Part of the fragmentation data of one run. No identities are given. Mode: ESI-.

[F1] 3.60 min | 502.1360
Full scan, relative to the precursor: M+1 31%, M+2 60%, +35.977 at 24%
125.8724 (67), 126.8804 (27), 141.8676 (12), 155.8832 (7), 157.8626 (12), 159.8784 (4), 168.8910 (7), 197.8942 (2), 429.1063 (100), 502.1352 (2)

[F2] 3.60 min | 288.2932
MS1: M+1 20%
160.8415 (1), 215.7596 (4), 248.9979 (1), 288.2931 (100)

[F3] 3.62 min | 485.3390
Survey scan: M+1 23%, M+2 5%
78.9581 (5), 140.0117 (3), 196.0378 (11), 214.0481 (2), 288.2931 (100), 485.3385 (7)

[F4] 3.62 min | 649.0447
213.0141 (2), 262.8621 (1), 347.0130 (2), 367.0167 (2), 387.0215 (2), 435.0226 (20), 512.9238 (1), 580.0518 (3), 629.0392 (3), 630.7801 (1), 649.0460 (100)

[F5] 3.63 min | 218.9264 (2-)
59.1642 (9), 60.9213 (22), 98.4293 (9), 127.8690 (10), 128.8698 (11), 129.8664 (32), 132.9893 (14), 142.8969 (11), 152.9956 (9), 158.8926 (11), 159.8938 (9), 160.8417 (100), 161.8564 (10), 170.9867 (31), 174.4936 (10), 174.9897 (76), 175.0382 (14), 178.9921 (41), 184.8759 (16), 190.9920 (29), 198.9826 (44), 198.9997 (59), 201.8347 (44), 201.8803 (11), 202.8866 (22)

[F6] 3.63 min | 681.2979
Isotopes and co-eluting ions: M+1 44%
60.9173 (24), 78.9580 (59), 143.0109 (36), 195.8274 (11), 213.0141 (59), 239.0126 (13), 261.1759 (11), 284.8513 (13), 452.0384 (69), 453.0328 (100), 624.0735 (12), 648.5123 (11), 681.2966 (33)

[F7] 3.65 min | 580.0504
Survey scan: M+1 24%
78.9580 (2), 105.8656 (1), 209.7613 (1), 346.1365 (1), 367.0349 (9), 420.8550 (1), 491.0455 (2), 540.0357 (1), 559.0369 (1), 560.0474 (2), 580.0500 (100)

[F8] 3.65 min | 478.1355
78.9580 (6), 125.8725 (21), 126.8803 (10), 140.0113 (4), 141.8674 (4), 155.8833 (4), 157.8624 (5), 168.8915 (3), 196.0378 (10), 214.0481 (2), 281.2491 (100), 405.1065 (44)

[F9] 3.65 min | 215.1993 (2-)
116.9950 (3), 122.8936 (4), 125.8724 (100), 126.8807 (6), 128.9951 (3), 153.1282 (3), 157.8626 (26), 159.0428 (3), 166.9925 (9), 170.8696 (3), 171.1022 (2), 182.8593 (7), 186.8984 (2), 194.9878 (17), 195.0064 (3), 197.1188 (3), 219.1290 (8)

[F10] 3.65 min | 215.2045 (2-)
59.0128 (2), 60.9213 (2), 116.9950 (3), 122.8939 (5), 125.8724 (100), 126.8808 (7), 128.9953 (4), 153.1278 (3), 157.8626 (27), 159.0426 (5), 166.9926 (9), 170.8703 (5), 182.8599 (9), 186.8983 (3), 194.9875 (15), 195.0068 (4), 197.1189 (4), 205.1910 (2), 219.1032 (2), 219.1362 (3)

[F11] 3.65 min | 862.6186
60.9165 (44), 60.9195 (82), 168.1754 (46), 169.0276 (48), 213.0144 (72), 657.1058 (48), 667.2042 (49), 701.9676 (100)

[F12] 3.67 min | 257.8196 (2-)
203.8315 (2), 215.6159 (7), 219.8455 (46), 221.8425 (100), 257.8197 (2)

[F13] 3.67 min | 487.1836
73.0397 (30), 78.9580 (12), 85.0398 (5), 140.0113 (5), 152.9957 (2), 173.0588 (3), 184.9498 (3), 196.0372 (13), 197.0415 (6), 198.0430 (4), 214.0487 (3), 219.1269 (3), 219.1514 (4), 259.1065 (42), 288.2931 (51), 288.3285 (3), 289.2965 (100), 290.2995 (62), 290.3368 (3), 426.9851 (3), 487.1839 (27)

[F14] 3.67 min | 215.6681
153.1276 (22), 157.8627 (100), 159.0431 (20), 166.9922 (25), 170.8707 (29), 194.9871 (73), 195.0063 (22), 197.1181 (19), 210.7284 (13)

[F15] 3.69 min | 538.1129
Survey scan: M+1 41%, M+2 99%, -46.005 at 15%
78.9580 (8), 119.0872 (5), 125.8722 (43), 126.8801 (21), 127.8459 (4), 141.8672 (15), 155.8832 (14), 157.8624 (11), 168.8920 (8), 196.0381 (12), 219.0058 (24), 288.2928 (30), 289.2968 (9), 429.1059 (100), 505.9846 (5), 519.0140 (6)

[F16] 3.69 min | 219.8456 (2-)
129.8664 (2), 159.8932 (1), 160.8416 (7), 161.8564 (1), 184.8761 (2), 201.8347 (2), 201.8796 (1), 202.8875 (2), 219.8455 (100)

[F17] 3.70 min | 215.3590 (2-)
60.9211 (4), 116.9948 (2), 122.8934 (4), 125.8724 (100), 126.8804 (8), 128.9950 (4), 153.1277 (3), 157.8625 (28), 159.0427 (5), 166.9925 (10), 170.8713 (4), 182.8592 (6), 186.8995 (2), 194.9876 (12), 195.0061 (3)

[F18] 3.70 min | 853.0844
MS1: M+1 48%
89.9041 (17), 221.1418 (17), 227.0210 (18), 344.3651 (19), 345.6619 (17), 435.7599 (21), 477.2770 (18), 790.7034 (18), 853.0871 (100)

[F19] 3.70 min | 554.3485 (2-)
57.0904 (6), 60.8486 (12), 61.9872 (11), 76.4102 (6), 77.1619 (6), 78.9580 (8), 89.5192 (6), 139.3370 (6), 169.0007 (7), 194.2864 (6), 215.2680 (27), 215.2948 (56), 224.0699 (9), 245.3868 (7), 269.2496 (100), 271.9958 (6), 288.2937 (31), 289.2961 (24), 301.6503 (7), 494.3257 (22), 582.8744 (7)

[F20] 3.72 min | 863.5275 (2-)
213.7808 (15), 215.4617 (56), 215.4880 (100), 435.0195 (35), 515.6110 (17), 629.0441 (18), 966.4372 (14), 1125.3057 (14), 1248.0709 (16)

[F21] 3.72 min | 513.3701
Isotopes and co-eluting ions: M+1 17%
60.9232 (3), 78.9580 (7), 125.8717 (2), 168.0429 (3), 180.9357 (2), 210.9481 (2), 224.0690 (9), 242.0812 (3), 288.2930 (100), 301.7044 (4), 396.1497 (2), 405.1062 (4), 513.3734 (4)

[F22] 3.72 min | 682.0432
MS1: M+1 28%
60.9210 (9), 60.9240 (4), 78.9582 (16), 94.1250 (4), 143.0112 (17), 201.1429 (4), 212.1055 (4), 213.0148 (38), 229.0117 (6), 453.0334 (100), 650.0549 (13), 682.0451 (40)

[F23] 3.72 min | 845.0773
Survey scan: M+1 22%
215.9844 (100), 216.0108 (49), 264.8253 (15), 326.3856 (15), 845.0815 (25)

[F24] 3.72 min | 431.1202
58.0898 (4), 125.0964 (5), 127.8695 (57), 128.8773 (97), 159.8593 (8), 160.8413 (4), 162.8402 (4), 171.0557 (4), 173.0579 (43), 187.0973 (5), 199.0374 (72), 215.9853 (39), 231.0099 (8), 231.0750 (100), 321.9041 (3), 370.9903 (4), 390.9969 (12), 410.9985 (14)

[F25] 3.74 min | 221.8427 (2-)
60.7414 (1), 154.9911 (1), 161.8937 (1), 162.8386 (10), 176.8371 (2), 184.8753 (1), 186.8723 (1), 202.8870 (1), 203.8319 (3), 203.8760 (1), 204.8831 (1), 215.9634 (3), 221.8425 (100)

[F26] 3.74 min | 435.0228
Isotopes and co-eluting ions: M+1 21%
152.9954 (1), 233.0067 (1), 306.9991 (1), 327.0059 (2), 347.0108 (2), 367.0214 (1), 374.9960 (1), 395.0022 (1), 415.0237 (2), 435.0233 (100)

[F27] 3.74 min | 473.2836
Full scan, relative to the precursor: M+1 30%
125.8724 (8), 127.8695 (6), 130.9351 (2), 137.9632 (2), 205.1586 (3), 218.1716 (6), 218.1974 (4), 428.0925 (5), 429.0842 (4), 452.9829 (2), 473.2835 (100)

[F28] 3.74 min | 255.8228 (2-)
219.8455 (100)

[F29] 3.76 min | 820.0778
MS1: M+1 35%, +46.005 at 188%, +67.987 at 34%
60.8123 (16), 86.6611 (7), 88.4333 (7), 94.2462 (8), 96.4279 (7), 105.2817 (8), 108.4741 (7), 109.8740 (8), 192.3491 (8), 215.4715 (100), 820.0801 (56)

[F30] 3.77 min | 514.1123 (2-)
60.5708 (6), 61.6126 (4), 78.9582 (7), 80.0618 (4), 86.5437 (4), 87.0801 (4), 88.7990 (4), 125.8724 (27), 126.8803 (9), 127.8688 (5), 139.1983 (4), 140.0946 (4), 141.8675 (7), 155.8835 (5), 160.8419 (7), 175.4741 (4), 219.0283 (20), 224.0690 (10), 253.4611 (4), 288.2931 (100), 289.2963 (35), 405.1058 (65), 434.2693 (4), 478.1357 (6)

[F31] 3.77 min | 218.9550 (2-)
60.9272 (9), 127.8688 (7), 128.8689 (5), 129.8665 (19), 132.9899 (10), 142.9921 (6), 154.9914 (8), 160.8418 (100), 170.9868 (12), 174.9899 (48), 175.0377 (14), 178.9927 (20), 184.8777 (8), 190.9920 (12), 198.9817 (19), 199.0016 (24), 199.0192 (9), 201.8349 (24), 201.8791 (9), 202.8863 (6)

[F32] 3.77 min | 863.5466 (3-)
435.0217 (100), 702.2027 (70), 2445.8010 (55)

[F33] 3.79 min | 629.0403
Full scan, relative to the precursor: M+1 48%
104.1439 (2), 123.1475 (1), 148.9121 (2), 184.8968 (1), 250.2663 (2), 336.1392 (2), 360.0110 (2), 478.4726 (2), 531.9077 (2), 609.0293 (3), 616.7066 (2), 629.0396 (100)

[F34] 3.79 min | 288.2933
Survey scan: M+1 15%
146.9598 (1), 160.8416 (3), 181.7803 (1), 228.9898 (1), 240.9902 (1), 261.2728 (1), 267.9913 (1), 288.2931 (100)

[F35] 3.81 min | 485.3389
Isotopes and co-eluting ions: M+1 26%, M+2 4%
78.9580 (5), 140.0111 (3), 196.0379 (11), 214.0484 (2), 288.2931 (100), 485.3426 (8)

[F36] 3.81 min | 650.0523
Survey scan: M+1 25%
90.9660 (3), 95.0370 (3), 209.0664 (3), 213.0140 (16), 240.0046 (3), 348.0179 (3), 435.0248 (12), 436.0272 (13), 650.0503 (100)

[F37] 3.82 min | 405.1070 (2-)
60.7153 (2), 73.7264 (1), 125.8724 (23), 126.8803 (63), 127.8707 (4), 128.8772 (7), 157.8626 (3), 162.8386 (2), 164.8741 (1), 211.3062 (1), 216.1839 (2), 216.2094 (10), 269.2504 (2), 315.5150 (1), 324.9907 (2), 364.9891 (3), 385.0040 (5), 405.1062 (100)

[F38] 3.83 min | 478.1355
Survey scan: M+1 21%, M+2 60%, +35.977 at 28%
125.8724 (51), 126.8803 (24), 141.8674 (10), 155.8834 (7), 157.8625 (10), 159.8783 (3), 168.8913 (8), 196.0378 (3), 215.2112 (9), 281.2490 (27), 405.1064 (100), 478.1359 (4)

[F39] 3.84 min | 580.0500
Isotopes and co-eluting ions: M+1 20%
60.9211 (1), 62.9905 (1), 157.8832 (1), 215.1671 (2), 215.2015 (7), 215.2327 (1), 367.0346 (9), 491.0466 (1), 520.0592 (1), 521.7267 (1), 559.0374 (2), 560.0419 (2), 580.0502 (100)

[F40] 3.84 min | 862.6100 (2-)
60.6951 (26), 70.0961 (11), 77.9306 (10), 181.1619 (10), 200.8328 (10), 213.0151 (24), 216.4802 (100), 276.5061 (12), 367.0218 (13), 435.0297 (12)

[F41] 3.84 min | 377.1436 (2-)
52.0213 (6), 60.9254 (11), 78.9580 (10), 84.9376 (9), 90.5959 (6), 90.6967 (6), 99.9249 (86), 100.9326 (26), 104.7448 (6), 109.1138 (6), 115.9198 (27), 116.9277 (100), 117.4171 (7), 132.3365 (7), 163.8771 (7), 195.8521 (7), 216.4626 (37), 216.4951 (10), 216.5222 (7), 223.8318 (6), 288.9926 (7), 290.9861 (10), 301.7085 (12), 316.9874 (7), 328.9833 (9), 356.9856 (13), 377.1433 (40), 393.5542 (8)

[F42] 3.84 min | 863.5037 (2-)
229.8613 (38), 347.0080 (44), 425.0872 (38), 435.0200 (100), 701.6346 (61), 1700.2122 (42)

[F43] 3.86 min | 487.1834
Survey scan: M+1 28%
73.0397 (80), 85.0397 (8), 101.9461 (4), 173.0572 (5), 259.1068 (100), 288.2930 (15), 289.2968 (28), 290.2992 (11), 375.9935 (4), 447.0002 (4), 466.9889 (5), 487.1828 (63)

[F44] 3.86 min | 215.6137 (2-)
125.8725 (100), 126.8801 (8), 153.1280 (3), 157.8623 (27), 159.0423 (3), 166.9924 (6), 170.8702 (4), 194.9871 (9), 195.0072 (3), 219.1038 (2), 219.1296 (4)

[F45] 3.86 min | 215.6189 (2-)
60.7639 (2), 122.8926 (2), 125.8724 (100), 126.8804 (9), 128.9949 (3), 153.1281 (3), 157.8624 (25), 166.9920 (5), 170.8709 (4), 182.8605 (2), 194.9876 (8), 195.0066 (3)

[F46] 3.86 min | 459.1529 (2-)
53.3900 (2), 60.7593 (2), 60.7621 (3), 94.5481 (2), 158.8468 (3), 215.7770 (19), 245.0908 (100), 301.6586 (3), 459.1550 (27)

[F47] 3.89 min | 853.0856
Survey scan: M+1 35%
60.9268 (30), 60.9300 (35), 213.0133 (23), 218.1172 (21), 401.4619 (29), 466.3460 (25), 525.9380 (27), 592.3464 (21), 710.5667 (72), 853.0845 (100)

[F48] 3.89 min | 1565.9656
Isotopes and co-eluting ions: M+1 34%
130.1938 (38), 137.1162 (36), 247.2735 (36), 263.8213 (38), 301.7142 (85), 321.3529 (38), 710.7499 (100)

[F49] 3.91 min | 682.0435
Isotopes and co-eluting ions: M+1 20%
60.9230 (11), 78.9580 (13), 143.0107 (19), 173.1632 (4), 189.0388 (4), 193.1740 (4), 213.0145 (39), 229.0095 (6), 239.0121 (7), 405.0869 (8), 425.0276 (6), 453.0338 (100), 504.8132 (4), 650.0515 (7), 682.0442 (58)

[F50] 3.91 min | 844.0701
215.9866 (100), 267.9452 (11), 416.7518 (11), 572.3704 (11), 844.0779 (16)

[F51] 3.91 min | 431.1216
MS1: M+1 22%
57.0085 (5), 60.9226 (9), 115.0553 (4), 125.0965 (5), 127.8698 (5), 128.8780 (5), 143.0495 (4), 160.8414 (4), 162.8393 (4), 171.0563 (8), 172.0333 (3), 173.0580 (45), 187.0982 (12), 199.0377 (61), 231.0107 (7), 231.0752 (100), 231.1012 (6), 350.9890 (4), 370.9939 (4), 390.9927 (10), 411.0037 (15)

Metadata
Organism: Danio rerio
MS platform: Thermo Q Exactive HF-X Orbitrap
Material: muscle
Genotype: tango2 mutant
Method: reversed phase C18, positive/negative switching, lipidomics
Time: 4 weeks
Run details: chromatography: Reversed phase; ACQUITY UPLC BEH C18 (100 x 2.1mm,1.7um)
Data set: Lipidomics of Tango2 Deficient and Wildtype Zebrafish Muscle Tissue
